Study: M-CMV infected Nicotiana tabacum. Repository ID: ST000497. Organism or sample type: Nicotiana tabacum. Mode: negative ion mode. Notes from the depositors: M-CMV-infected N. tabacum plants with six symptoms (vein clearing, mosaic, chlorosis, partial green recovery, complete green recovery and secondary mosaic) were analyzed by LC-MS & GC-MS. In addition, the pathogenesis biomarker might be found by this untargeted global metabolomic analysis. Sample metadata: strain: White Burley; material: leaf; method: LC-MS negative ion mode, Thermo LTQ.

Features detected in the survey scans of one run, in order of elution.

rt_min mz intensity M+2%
2.93 859.1 9.9e2 -
2.93 694.5 9.6e2 -
2.93 298.2 8.8e2 -
2.93 383.3 8.7e2 -
2.93 851.6 7.4e2 -
2.93 861.1 7.0e2 -
2.93 502.4 6.4e2 -
2.93 644.2 6.0e2 -
2.94 246.0 4.8e3 -
2.94 284.1 4.4e3 15
2.94 261.1 3.8e3 -
2.94 600.1 3.7e3 -
2.94 841.1 3.1e3 -
2.94 857.1 2.9e3 -
2.94 839.2 2.8e3 -
2.94 437.1 2.7e3 -
2.94 843.2 2.4e3 -
2.94 602.2 2.0e3 -
2.94 300.2 2.0e3 -
2.94 439.1 1.8e3 -
2.94 453.1 1.6e3 -
2.94 454.0 1.4e3 -
2.94 384.2 1.4e3 -
2.94 258.1 1.4e3 -
2.94 536.2 1.3e3 -
2.94 693.4 1.3e3 -
2.94 543.2 1.3e3 -
2.94 451.1 1.2e3 -
2.94 315.2 1.2e3 -
2.94 455.1 1.1e3 -
2.94 296.1 1.1e3 -
2.94 259.9 1.0e3 -
2.94 272.3 1.0e3 -
2.94 467.1 9.7e2 -
2.94 496.3 9.6e2 -
2.94 330.2 9.1e2 -
2.94 639.6 7.5e2 -
2.94 327.2 6.2e2 -
2.94 710.3 6.0e2 -
2.94 732.2 5.4e2 -
2.94 733.6 5.3e2 -
2.94 469.9 3.3e3 -
2.94 347.3 1.6e3 -
2.94 641.9 1.3e3 -
2.94 544.2 9.7e2 -
2.94 672.1 8.9e2 -
2.94 345.9 7.1e2 -
2.94 853.4 6.8e2 -
2.94 538.3 6.6e2 -
2.94 361.4 6.5e2 -
2.94 550.0 5.4e2 -
2.95 322.1 1.7e3 -
2.95 887.5 1.7e3 -
2.95 520.3 1.1e3 -
2.95 521.1 8.5e2 -
2.95 709.4 6.4e2 -
2.95 460.4 6.3e2 -
2.95 514.3 6.3e2 -
2.95 523.9 5.1e2 -
2.96 331.5 7.8e2 -
2.96 565.4 6.7e2 -
2.96 317.5 5.7e2 -
2.96 316.1 5.2e2 -
2.97 593.3 2.2e3 -
2.97 464.2 1.1e3 -
2.97 614.2 8.9e2 -
2.97 659.2 8.6e2 -
2.97 412.2 6.7e2 -
2.97 599.1 6.1e2 -
2.97 749.3 5.9e2 -
2.98 411.2 1.3e3 -
2.98 377.0 1.1e3 -
2.98 479.3 9.9e2 -
2.98 414.3 7.4e2 -
2.98 340.6 6.1e2 -
2.98 647.3 6.0e2 -
2.98 856.3 1.8e3 -
2.98 519.1 1.7e3 -
2.98 727.3 7.0e2 -
2.98 719.3 5.5e2 -
2.98 718.4 5.0e2 -
2.99 793.4 8.2e2 -
2.99 203.1 7.5e2 -
3.00 331.1 4.4e3 -
3.00 429.2 2.4e3 -
3.00 461.3 1.3e3 -
3.00 206.3 9.5e2 -
3.00 370.2 5.4e2 -
3.01 96.3 2.3e3 -
3.01 887.5 1.9e3 -
3.02 259.0 6.6e2 -
3.02 381.0 5.0e2 -
3.03 205.2 1.9e3 -
3.03 687.3 1.3e3 -
3.03 649.0 5.1e2 -
3.03 341.0 1.6e3 -
3.03 871.5 1.4e3 -
3.03 216.2 6.0e2 -
3.03 273.1 5.7e2 -
3.04 189.0 1.3e3 -
